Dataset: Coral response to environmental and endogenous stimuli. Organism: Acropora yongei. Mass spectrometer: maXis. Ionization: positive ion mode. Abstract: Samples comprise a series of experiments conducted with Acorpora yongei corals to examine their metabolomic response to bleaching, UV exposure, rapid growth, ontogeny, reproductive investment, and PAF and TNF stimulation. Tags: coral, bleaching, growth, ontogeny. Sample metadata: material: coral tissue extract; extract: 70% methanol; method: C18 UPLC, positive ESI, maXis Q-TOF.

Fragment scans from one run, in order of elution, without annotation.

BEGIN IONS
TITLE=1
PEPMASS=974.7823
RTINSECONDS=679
158.9626 163
226.9504 643
294.9431 130
362.9256 316
363.9260 229
430.9167 999
432.9256 134
498.9022 650
564.8725 134
566.8896 525
634.8759 309
635.8793 344
637.8886 155
689.6074 141
702.8627 221
704.8517 174
770.8606 141
771.8538 151
END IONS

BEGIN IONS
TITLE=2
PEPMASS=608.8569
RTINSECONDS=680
130.0121 97
150.1229 125
158.9613 117
200.9563 331
201.9594 143
226.9510 416
265.9616 172
336.9250 999
337.9309 115
362.9222 206
379.0328 105
401.9378 129
404.9144 214
422.8672 91
447.9005 95
472.9098 180
573.1611 127
578.9312 91
END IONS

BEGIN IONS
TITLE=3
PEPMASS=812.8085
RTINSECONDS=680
150.1285 245
177.0797 193
200.9502 169
226.9513 999
242.9303 199
362.9305 564
429.9066 172
430.9124 257
432.9200 202
460.3560 169
469.9291 270
472.8993 414
503.3763 165
537.9084 178
540.8899 414
566.8772 282
608.8694 251
634.8663 196
END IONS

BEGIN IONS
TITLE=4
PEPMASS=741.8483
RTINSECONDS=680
90.9783 194
132.9811 207
200.9539 999
226.9512 562
265.9622 940
266.9700 197
294.9392 352
295.9398 191
303.2251 184
336.9301 805
337.9365 187
362.9137 204
378.9166 246
379.9172 256
404.9101 394
447.8920 204
490.3566 191
540.8962 306
END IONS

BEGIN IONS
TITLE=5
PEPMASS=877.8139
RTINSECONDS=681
217.1131 166
226.9536 999
243.9430 160
265.9655 217
294.9381 239
333.9539 270
362.9219 256
401.9380 248
404.9197 568
430.9179 273
447.8999 166
469.9293 346
536.1127 158
537.9219 214
540.8828 248
587.5449 172
678.9262 169
787.8375 155
END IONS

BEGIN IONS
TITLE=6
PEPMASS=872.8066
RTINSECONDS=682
158.9692 240
226.9523 999
227.9530 203
228.9646 233
362.9219 548
401.9340 188
430.9081 293
472.8959 413
566.8560 203
566.8925 300
567.8820 207
668.8972 248
669.1804 218
735.8297 210
770.8773 244
771.8520 188
817.7930 233
839.8508 192
END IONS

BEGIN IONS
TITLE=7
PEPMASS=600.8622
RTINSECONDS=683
90.9840 151
129.9843 127
158.9619 202
226.9508 999
231.0230 91
260.9165 105
294.9417 93
313.1539 94
337.0992 96
362.9253 392
430.9172 374
431.9309 91
434.8907 93
463.1229 109
466.0913 104
498.9023 105
566.8945 134
598.2385 102
END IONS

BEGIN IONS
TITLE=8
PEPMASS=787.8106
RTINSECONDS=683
216.9280 166
226.9492 999
242.9237 137
294.9513 147
336.9312 153
378.8992 155
380.9143 145
430.9207 270
447.9047 361
498.9166 158
514.8699 158
515.8966 185
568.2879 166
582.8918 142
610.9514 166
627.8805 137
651.8584 137
670.8494 137
END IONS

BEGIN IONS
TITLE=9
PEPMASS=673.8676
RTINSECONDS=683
128.9546 185
129.9924 211
158.9636 355
197.9661 196
198.9614 167
200.9519 979
216.9221 170
226.9493 999
265.9612 765
333.9424 167
336.9305 358
337.9255 283
362.9458 165
401.9379 274
402.9430 162
404.9085 165
430.9140 237
461.9116 179
END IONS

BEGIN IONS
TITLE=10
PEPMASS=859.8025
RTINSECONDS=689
158.9615 160
226.9515 999
245.0750 169
362.9261 286
381.0458 160
409.3526 184
430.9091 353
463.9021 172
472.9052 335
498.8759 181
514.9026 175
520.0409 169
540.8862 169
566.8713 175
676.8670 200
702.8699 227
744.8449 277
816.5801 163
END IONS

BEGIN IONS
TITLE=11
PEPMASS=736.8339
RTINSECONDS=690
158.9668 231
226.9515 999
227.9573 122
281.9495 125
293.1531 113
360.3537 122
362.9242 338
363.1547 111
386.1920 118
430.9165 202
446.9036 125
465.2157 111
498.8683 129
498.9069 309
500.9062 134
566.8868 222
567.8948 125
702.8577 136
END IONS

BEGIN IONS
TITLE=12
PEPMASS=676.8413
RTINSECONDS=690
129.9868 208
158.9677 283
226.9525 677
265.9644 602
294.9449 307
305.1552 199
336.9253 999
362.9276 244
401.9327 265
404.9156 782
412.9207 199
430.9240 202
470.9336 187
472.9041 265
514.8924 295
540.8809 241
588.8814 196
615.5748 220
END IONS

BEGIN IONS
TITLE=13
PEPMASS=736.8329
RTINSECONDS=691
158.9645 186
226.9506 999
226.9985 206
227.9590 219
294.9501 206
295.9695 300
325.0294 206
362.9263 932
394.8855 371
430.9136 472
532.8429 189
566.8909 304
568.8788 175
568.9120 175
601.1943 175
634.8779 273
702.8561 307
704.8541 172
END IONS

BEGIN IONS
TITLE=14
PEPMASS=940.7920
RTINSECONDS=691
158.9631 132
201.8031 182
226.9500 999
244.9310 132
265.9641 142
331.9728 166
430.9133 132
462.9754 137
498.8937 216
568.8978 145
600.8870 140
666.8475 148
683.2070 134
756.5165 148
801.8757 190
802.7890 208
804.8597 124
890.3574 166
END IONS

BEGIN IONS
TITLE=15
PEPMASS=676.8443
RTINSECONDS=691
200.9536 472
226.9507 516
265.9669 224
270.9694 175
294.9250 227
336.9283 999
362.9270 169
363.9345 156
393.2973 257
401.9352 240
404.9137 407
430.9072 276
447.9366 153
472.8988 161
498.9026 191
507.2842 172
507.8626 153
582.8619 202
END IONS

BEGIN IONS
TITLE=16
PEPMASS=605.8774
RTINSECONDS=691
90.9741 133
129.9907 207
134.9985 131
158.9633 287
200.9516 999
226.9508 595
238.1514 131
243.9465 126
265.9592 652
268.9486 149
293.2130 119
294.9316 133
305.9573 122
326.2720 113
336.9254 179
378.9138 154
430.9123 126
604.3703 115
END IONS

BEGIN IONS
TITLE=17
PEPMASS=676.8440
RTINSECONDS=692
111.0419 188
158.9668 404
200.9507 362
226.9493 622
242.9230 182
265.9622 215
268.9444 245
294.9319 180
302.2116 180
336.9246 999
401.9437 200
404.9174 512
406.9095 185
425.2572 168
430.9074 197
472.9020 248
540.8807 326
654.4256 174
END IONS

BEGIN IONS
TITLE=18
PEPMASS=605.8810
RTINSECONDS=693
146.9637 140
158.9590 222
200.9531 999
218.9182 158
221.9691 140
226.9505 713
240.0708 146
243.9407 134
265.9609 240
266.9832 134
298.9132 152
336.9222 161
362.9332 161
388.9311 146
491.4242 155
511.9096 181
565.3885 152
603.4103 205
END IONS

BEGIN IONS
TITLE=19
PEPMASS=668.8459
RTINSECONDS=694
159.9710 136
200.9526 130
226.9508 999
227.9501 110
294.9381 430
362.9249 254
363.9072 108
393.2858 108
430.9097 579
431.9241 142
481.3916 106
498.8967 201
499.9016 108
502.8619 126
566.8762 160
568.8919 126
634.8699 106
635.8837 108
END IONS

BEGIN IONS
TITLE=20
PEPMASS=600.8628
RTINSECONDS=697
90.9764 136
137.1208 125
158.9655 329
174.9332 125
200.9521 123
226.9517 999
228.9526 129
242.9303 180
294.9401 110
361.1774 131
362.1577 108
362.9263 492
394.8911 119
397.2278 127
430.9173 564
498.9080 170
565.3362 138
599.2709 112
END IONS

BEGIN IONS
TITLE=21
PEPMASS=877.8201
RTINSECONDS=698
158.9715 232
159.9693 182
200.9565 169
226.9503 999
265.9649 269
336.9202 457
401.9543 175
430.9170 351
469.9313 257
472.9092 410
537.9200 351
540.9017 304
566.9117 219
567.3958 175
568.9043 194
605.8831 207
606.9435 254
608.8765 310
END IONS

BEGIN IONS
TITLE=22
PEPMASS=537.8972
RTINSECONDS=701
129.9875 734
139.1651 215
158.9648 680
174.9331 168
191.2395 161
195.0924 172
198.9641 200
200.9496 999
201.0102 200
216.9250 197
226.9523 508
242.9395 197
265.9631 505
266.9657 190
268.9333 179
297.0397 165
328.9026 197
463.2426 175
END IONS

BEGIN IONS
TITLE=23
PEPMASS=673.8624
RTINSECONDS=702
129.9851 168
158.9647 409
174.9413 192
200.9527 745
219.1705 174
226.9515 999
264.9279 177
265.9677 446
287.9393 208
307.9603 211
336.9291 223
362.9258 290
374.9297 195
375.9438 183
377.0096 174
446.9959 177
603.4833 171
671.3915 162
END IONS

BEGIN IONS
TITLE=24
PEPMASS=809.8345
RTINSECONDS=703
150.1276 302
158.9653 191
226.9523 999
265.9603 328
266.9759 152
362.9274 341
401.9453 294
404.9150 390
405.9142 152
430.9235 330
432.1838 175
469.9289 245
472.9048 410
489.8902 132
537.9299 134
540.8846 150
676.4753 150
771.4604 256
END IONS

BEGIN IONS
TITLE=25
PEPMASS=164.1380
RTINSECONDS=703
93.0685 48
106.0645 110
107.0686 50
108.0805 58
119.0721 102
120.0817 239
121.0915 46
122.0956 60
132.0714 53
134.0972 559
135.1043 999
136.1062 207
138.0918 64
147.1052 60
148.0741 60
148.1142 57
149.1191 102
164.1419 208
END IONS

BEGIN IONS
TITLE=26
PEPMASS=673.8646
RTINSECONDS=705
129.9861 322
158.9633 467
159.9663 130
200.9554 218
226.9524 496
235.1177 138
243.9666 158
265.9620 999
268.9651 257
311.1416 138
336.1670 132
336.9241 454
341.1771 166
344.1390 158
379.9157 192
401.9406 145
420.8832 130
466.2401 150
END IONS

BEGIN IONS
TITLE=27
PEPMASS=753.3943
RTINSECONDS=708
158.9619 124
197.9776 133
200.9570 144
216.9313 122
226.9531 483
345.2455 129
353.9077 124
369.2904 124
430.9124 160
498.9047 135
685.4385 999
686.4343 392
686.5650 135
687.4418 270
688.4696 155
709.3872 224
711.3884 379
749.5468 131
END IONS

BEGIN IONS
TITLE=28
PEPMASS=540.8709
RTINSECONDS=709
129.9914 126
130.9899 122
135.0038 108
158.9668 220
161.9339 108
200.9523 999
201.0274 136
201.9540 108
226.9511 150
237.1065 126
246.9422 115
268.9957 126
277.1978 145
283.2777 140
337.9222 218
357.3189 108
414.9655 143
465.2372 115
END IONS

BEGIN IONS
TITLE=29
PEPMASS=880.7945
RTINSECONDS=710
216.0806 143
217.1048 999
218.1064 148
226.9502 386
265.9687 238
353.1516 143
362.9319 203
469.9251 235
515.9069 145
540.8963 689
566.8789 208
584.8558 145
605.9153 268
608.8782 293
610.9274 143
676.8590 240
718.8435 163
741.8624 153
END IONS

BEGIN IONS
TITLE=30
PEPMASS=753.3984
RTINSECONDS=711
129.9939 154
158.9741 181
217.1068 156
217.9286 151
226.9554 250
265.9631 170
347.0184 173
420.8902 159
431.9283 151
465.1679 192
540.8795 151
685.4368 999
686.4486 195
687.4415 244
710.2617 165
710.3845 291
712.3771 156
750.4992 170
END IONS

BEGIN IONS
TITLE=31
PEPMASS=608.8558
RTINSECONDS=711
158.9637 288
174.9358 172
197.9765 196
200.9530 999
226.9510 913
227.9551 166
238.9607 202
243.9376 187
245.1157 172
248.9474 154
265.9679 308
266.0040 166
266.9624 175
294.9409 151
336.9257 560
375.9510 175
378.9141 154
404.9238 154
END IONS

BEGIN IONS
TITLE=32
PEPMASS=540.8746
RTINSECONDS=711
129.9890 339
135.0026 161
158.9628 152
197.9660 155
200.9523 999
201.9650 155
215.1115 134
226.9518 453
243.9363 131
245.9483 158
253.2678 181
265.9610 193
284.2932 140
297.1667 146
299.3044 134
376.9588 164
471.3390 149
539.3651 205
END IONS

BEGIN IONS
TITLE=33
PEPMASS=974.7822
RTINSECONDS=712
145.9557 74
158.9624 172
207.1281 86
226.9522 446
294.9343 145
295.0367 75
309.1201 113
362.9248 422
363.9332 113
430.9136 999
490.8502 75
498.9000 330
566.8890 416
567.8831 81
634.8802 338
656.1882 89
702.8588 240
974.7914 122
END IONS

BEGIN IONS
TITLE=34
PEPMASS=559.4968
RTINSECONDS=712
158.9636 686
216.9247 999
218.9141 236
226.9537 774
227.9569 197
255.9162 302
265.9554 241
313.1081 247
352.8857 302
355.1737 357
383.1158 231
388.0554 220
421.1990 225
479.1658 269
525.9490 252
557.3956 225
557.4434 274
557.5554 231
END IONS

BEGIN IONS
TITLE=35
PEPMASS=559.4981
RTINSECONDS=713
150.9389 295
158.9651 999
179.1014 363
200.9529 607
207.9632 204
216.9220 488
218.9210 250
221.1140 278
226.9520 641
230.9328 233
240.8975 244
243.9341 267
337.1114 272
362.9357 500
420.8820 323
421.0331 210
503.2664 335
546.0665 238
END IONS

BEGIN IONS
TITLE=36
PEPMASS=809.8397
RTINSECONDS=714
120.0846 150
150.1274 999
151.1352 304
158.9638 219
226.9532 640
226.9912 159
228.9534 150
243.9403 349
265.9684 202
336.9308 486
362.9248 199
401.9382 249
404.9171 284
430.9241 274
469.9253 560
472.9064 189
498.9162 262
634.9589 147
END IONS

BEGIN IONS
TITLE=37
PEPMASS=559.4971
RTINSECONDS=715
158.9640 680
162.9406 164
197.0878 177
200.9520 389
216.9238 676
218.9252 420
226.9516 999
228.1732 159
284.9209 252
291.1491 181
298.9051 172
357.1453 265
385.1713 168
434.8930 243
447.2729 177
464.9489 190
517.2313 208
519.2565 172
END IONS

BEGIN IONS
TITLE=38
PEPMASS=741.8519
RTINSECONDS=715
158.9610 162
174.9462 153
200.9517 241
226.9514 465
231.9736 196
265.9628 999
268.9528 207
333.9516 236
336.9273 488
362.9268 272
401.9283 210
404.9102 244
430.9171 150
446.9152 167
469.1638 153
472.9061 159
509.3365 185
605.9116 167
END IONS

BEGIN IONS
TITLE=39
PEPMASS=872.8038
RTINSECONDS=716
158.9661 295
216.9335 145
218.9165 148
226.9503 999
362.9244 376
430.9130 811
446.9062 148
498.9008 290
559.5131 148
568.9037 145
624.8610 156
634.8861 197
635.8624 151
651.8813 151
702.8781 232
722.5331 185
726.1003 151
770.8555 162
END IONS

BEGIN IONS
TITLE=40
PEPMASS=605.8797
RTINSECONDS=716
129.9898 116
158.9639 350
200.9514 999
221.9700 153
226.9515 175
265.9622 861
294.9439 120
299.9206 114
309.2039 112
325.1951 94
336.9256 278
366.9142 188
397.2350 101
454.9143 120
459.2798 103
574.8384 125
579.3419 96
604.2444 96
END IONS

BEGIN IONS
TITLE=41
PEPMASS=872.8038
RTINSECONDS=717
158.9629 231
197.9715 205
200.9565 171
226.9520 999
242.9269 178
265.9671 205
294.9419 319
295.9430 215
296.9538 171
311.0406 191
362.9250 516
430.9162 285
431.9222 218
566.8846 409
611.0049 181
634.8937 178
702.8595 409
719.8348 211
END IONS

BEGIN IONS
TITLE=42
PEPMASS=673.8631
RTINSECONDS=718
129.9879 319
130.9941 164
193.0767 116
200.9543 603
226.9516 999
235.1335 121
242.9197 144
259.9495 131
265.9578 799
266.9639 157
336.9270 457
362.9133 234
362.9387 146
401.0244 128
401.9296 175
430.9276 144
447.9126 139
650.8406 118
END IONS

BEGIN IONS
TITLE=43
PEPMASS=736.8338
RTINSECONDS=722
158.9624 366
200.9551 132
226.9492 999
265.9620 185
294.9431 500
302.9846 139
336.9150 168
362.9225 317
381.2933 129
391.1373 146
401.9282 171
420.8950 144
430.9126 607
431.9221 139
498.9003 283
566.8964 263
634.8716 302
702.8682 349
END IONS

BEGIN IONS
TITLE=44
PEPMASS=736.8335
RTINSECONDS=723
158.9628 382
208.9494 203
226.9501 999
227.9548 188
228.9494 170
294.9348 217
299.9639 144
362.9288 529
363.9267 167
364.9480 179
378.8830 147
430.9145 740
498.8981 256
499.9006 144
566.8895 344
568.8868 273
634.8723 597
702.8750 326
END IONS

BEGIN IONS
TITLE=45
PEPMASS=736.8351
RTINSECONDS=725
158.9639 371
226.9523 999
243.9518 104
294.9382 96
295.9467 102
307.1083 111
352.8970 94
362.9254 256
363.9221 117
393.3028 100
430.9120 573
447.9004 111
464.9019 94
498.9044 170
566.8895 170
628.8233 100
734.5453 104
734.5830 94
END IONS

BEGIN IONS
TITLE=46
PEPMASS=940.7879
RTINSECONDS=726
150.1323 172
158.9635 172
160.9698 196
226.9511 999
228.9670 161
362.9268 190
363.0055 166
430.9107 285
474.8919 170
498.9012 211
537.9214 161
566.8821 172
583.8578 181
605.8959 217
634.8820 202
667.8305 181
673.8820 178
855.8596 178
END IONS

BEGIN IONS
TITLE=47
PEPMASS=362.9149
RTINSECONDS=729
90.9775 106
134.0951 99
158.9611 999
159.9616 104
160.9736 97
197.0299 82
205.1487 43
226.9485 311
227.9605 95
230.0577 345
232.0567 117
240.0485 296
241.0578 99
244.0767 80
249.1458 108
343.1036 84
347.1779 88
361.2413 95
END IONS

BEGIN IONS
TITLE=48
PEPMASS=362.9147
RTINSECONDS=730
90.9759 285
120.0791 184
151.0305 224
156.9847 173
158.9637 999
159.9635 159
161.2042 180
191.0981 227
191.1422 177
226.9529 465
230.0614 905
231.0620 242
232.0599 224
240.0565 206
273.1354 191
307.1450 169
344.2268 173
361.2093 202
END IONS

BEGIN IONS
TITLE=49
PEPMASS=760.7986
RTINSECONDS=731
158.9615 475
184.0716 186
200.9487 292
216.9221 402
226.9514 999
336.9259 268
352.8957 369
362.9269 700
404.9176 158
420.8777 408
430.9087 402
476.8788 201
488.8742 204
498.9182 274
566.8895 189
628.7948 165
634.8635 165
713.5074 168
END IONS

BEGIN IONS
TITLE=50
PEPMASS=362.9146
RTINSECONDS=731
90.9772 248
148.1177 47
158.9640 999
161.8675 129
176.9734 119
181.0767 91
215.0265 78
217.0214 86
226.9492 408
230.0625 358
230.9076 97
231.0717 112
232.0564 248
240.0615 173
242.0598 108
340.0354 78
360.3640 104
END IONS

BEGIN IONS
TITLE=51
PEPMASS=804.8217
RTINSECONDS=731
158.9638 242
226.9512 999
227.9491 129
298.9666 152
330.9626 113
362.9271 612
363.9429 127
369.1858 120
401.9491 116
430.9099 600
437.8774 120
447.9038 174
464.8882 122
498.8925 279
566.8852 342
626.8275 134
634.8650 215
702.8466 165
END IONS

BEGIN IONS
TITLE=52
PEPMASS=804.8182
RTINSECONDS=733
158.9636 340
226.9498 999
265.9615 175
294.9378 172
362.9244 662
363.9259 178
401.9293 175
402.1488 228
430.9121 609
430.9836 169
431.9084 181
470.9194 175
498.8932 309
566.8904 265
567.8892 169
582.8730 165
634.8822 244
702.9036 212
END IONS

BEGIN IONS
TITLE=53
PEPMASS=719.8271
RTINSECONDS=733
158.9660 282
174.9329 199
175.9504 199
226.9515 999
242.9216 169
243.9388 444
244.9470 196
311.9284 227
362.9233 352
378.9237 169
378.9508 165
379.9191 187
401.9413 153
430.9132 205
435.8975 181
447.8955 156
464.8926 172
473.9170 205
END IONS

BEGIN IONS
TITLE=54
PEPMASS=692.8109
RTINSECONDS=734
139.0405 124
158.9643 444
200.9497 253
216.9199 214
226.9509 999
227.9565 192
230.1311 126
265.9615 120
280.9905 129
336.9275 120
339.0857 133
352.8984 225
362.9309 117
364.7028 122
385.3779 124
415.1185 140
420.0556 144
469.9309 253
END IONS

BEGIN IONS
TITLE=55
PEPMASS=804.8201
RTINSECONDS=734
90.9782 150
98.0819 127
158.9656 132
226.9524 999
258.9942 116
362.9224 290
364.9348 137
401.9375 148
430.9099 256
431.9083 215
438.9529 129
498.8942 254
507.3127 124
567.8822 119
568.9138 179
598.8367 127
702.8536 212
735.4727 129
END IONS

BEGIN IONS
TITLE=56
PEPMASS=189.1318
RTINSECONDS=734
91.0560 124
106.9086 139
132.0760 109
134.0965 999
135.0998 114
147.0975 129
149.0542 39
149.1195 574
150.1252 139
173.1058 124
174.1337 199
175.1211 126
END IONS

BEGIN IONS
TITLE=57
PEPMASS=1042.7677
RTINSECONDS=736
158.9672 197
226.9526 817
227.9599 173
265.9610 200
291.0610 167
294.9404 179
362.9282 999
430.9208 734
431.9227 155
498.9068 752
499.9095 271
566.8949 662
567.8865 257
634.8781 919
702.8708 844
703.8661 185
770.8561 215
838.8183 260
END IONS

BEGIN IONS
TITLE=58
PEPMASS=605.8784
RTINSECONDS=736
106.9519 196
130.9875 199
158.9659 219
200.9523 726
201.9566 156
226.9503 999
243.9426 150
247.0921 201
265.9617 352
268.9738 213
301.9166 145
309.1590 179
319.1838 153
336.9260 449
361.2682 148
430.9141 179
539.5548 167
604.0450 159
END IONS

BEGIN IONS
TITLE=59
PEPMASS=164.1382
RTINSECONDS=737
91.0524 62
106.0607 86
107.0714 65
108.0787 166
119.0767 80
120.0812 583
121.0875 77
122.0309 77
132.0763 74
133.0891 72
134.0975 568
135.1037 999
136.1074 143
144.0794 73
146.1055 96
148.1139 143
149.1200 257
164.1409 59
END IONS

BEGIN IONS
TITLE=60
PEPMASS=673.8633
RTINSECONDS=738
129.9900 153
149.0983 165
158.9593 256
197.9734 183
200.9534 289
216.9195 147
226.9527 999
228.9607 150
244.9510 168
265.9617 713
333.2121 144
333.9460 156
336.9283 312
362.9210 489
430.9228 283
447.8925 147
600.9242 159
671.5720 165
END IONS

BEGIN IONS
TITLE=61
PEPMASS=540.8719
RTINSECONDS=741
129.9877 314
131.9936 133
140.9761 234
158.9580 300
174.9355 127
200.9515 999
226.9484 323
228.0436 202
242.9236 145
243.9421 130
265.9584 142
271.0945 175
291.1487 130
336.9305 234
362.9223 163
413.1703 154
437.1905 136
538.5372 125
END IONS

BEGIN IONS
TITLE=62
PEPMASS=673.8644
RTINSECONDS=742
107.9543 180
158.9695 180
195.1005 228
197.9690 190
200.9524 691
226.9506 522
242.9234 187
265.9606 999
310.1565 180
336.9268 439
352.9020 194
362.9326 218
375.9542 180
404.9088 294
405.2075 190
430.9168 183
512.9263 187
669.9515 204
END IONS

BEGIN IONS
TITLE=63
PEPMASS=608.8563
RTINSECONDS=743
200.9517 843
226.9482 849
264.1554 180
265.9607 501
266.9700 214
268.9609 208
294.9389 501
296.9794 171
336.9250 999
339.8612 174
376.9214 183
401.9471 171
402.9539 199
430.9126 223
436.8637 199
469.9154 183
473.0181 226
484.0890 174
END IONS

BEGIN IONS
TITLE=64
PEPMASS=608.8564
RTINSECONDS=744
197.9760 101
200.9520 299
201.9561 101
226.9525 94
242.9203 97
265.9623 411
268.9380 213
270.9778 103
336.9280 999
362.9266 138
379.9261 213
393.3018 101
404.9177 202
404.9729 110
405.1231 94
473.8862 112
558.8517 105
606.8925 95
END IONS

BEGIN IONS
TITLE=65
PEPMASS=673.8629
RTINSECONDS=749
106.9541 193
129.9902 173
200.9542 833
226.9512 712
242.9256 199
242.9448 212
265.9641 999
266.9661 385
268.9387 398
309.1697 170
336.9269 447
360.0287 193
380.9651 186
404.9064 222
404.9302 242
413.2644 199
420.8972 176
469.9191 160
END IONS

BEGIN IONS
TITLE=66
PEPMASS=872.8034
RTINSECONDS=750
226.9532 999
227.9424 272
294.9402 224
362.9282 267
376.9442 148
395.2291 139
430.9165 468
431.9400 173
446.8869 159
447.8978 148
472.9085 153
566.8945 349
634.8903 142
702.8513 173
702.8625 224
735.8337 139
770.8547 210
838.8481 233
END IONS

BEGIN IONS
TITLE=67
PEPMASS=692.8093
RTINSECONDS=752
158.9616 165
200.9499 321
216.9256 357
218.9189 225
221.9660 156
226.9481 999
265.9666 171
294.9407 168
295.9464 159
321.2026 159
336.9317 246
352.8977 276
365.1337 153
404.9206 177
545.3016 174
591.3458 186
603.2424 183
689.8889 207
END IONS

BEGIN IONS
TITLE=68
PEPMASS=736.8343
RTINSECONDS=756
158.9641 364
226.9512 999
289.1718 96
294.9418 124
318.2127 109
362.9234 185
364.9230 115
430.9144 323
432.9350 98
464.8806 127
466.2186 98
498.9072 220
566.8885 236
596.8936 115
634.8683 244
635.0045 131
702.8632 194
703.8641 105
END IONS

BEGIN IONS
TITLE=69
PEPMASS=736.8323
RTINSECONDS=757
150.1225 159
158.9630 228
200.9561 176
226.9513 999
265.9742 191
294.9383 154
341.0672 154
362.9240 649
430.9192 618
432.9164 216
464.8665 151
472.9164 196
498.8989 293
557.8643 140
566.8925 373
624.8456 151
634.8634 313
636.8771 216
END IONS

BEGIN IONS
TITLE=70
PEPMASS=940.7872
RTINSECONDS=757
158.9633 456
226.9498 999
228.9460 154
294.9510 260
362.9274 401
364.9267 151
426.1957 187
430.9171 196
498.9087 187
566.8845 308
608.8856 148
634.8672 199
651.8453 148
736.8395 148
770.8571 238
805.2449 151
807.0814 160
869.7606 148
END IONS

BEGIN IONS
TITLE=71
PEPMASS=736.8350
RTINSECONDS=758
158.9627 167
200.9544 92
226.9494 999
228.9513 104
294.9375 300
362.9262 347
393.9364 106
422.8935 99
430.9118 481
465.2213 111
498.8999 219
566.8851 252
567.8657 92
595.8962 92
634.8796 222
702.8513 178
702.8901 224
733.6262 97
END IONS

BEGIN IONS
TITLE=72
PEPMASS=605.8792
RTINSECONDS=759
90.9797 151
120.9662 203
158.9622 575
195.1276 139
197.9678 148
200.9503 772
226.9506 351
233.1166 151
247.1314 164
249.1754 200
265.9607 999
266.9646 139
268.9386 179
294.9336 166
297.2406 185
336.9260 170
439.9605 148
603.4109 160
END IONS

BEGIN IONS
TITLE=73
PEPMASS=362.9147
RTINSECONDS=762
90.9769 268
158.9641 999
161.0608 36
214.0441 77
226.0344 75
226.9506 268
230.0620 509
230.1431 36
231.0678 94
232.0565 218
240.0661 96
242.0525 149
242.1766 46
252.1253 59
275.1530 54
317.2057 77
346.2137 48
361.3846 126
END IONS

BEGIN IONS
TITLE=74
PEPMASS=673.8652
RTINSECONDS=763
129.9897 402
158.9628 331
179.0604 169
185.0266 165
197.9825 182
200.9514 710
226.9507 999
265.9619 843
336.9264 337
352.9149 178
362.9229 422
379.9140 211
403.2348 204
434.8757 217
469.9193 182
472.8918 175
515.9006 315
540.8857 178
END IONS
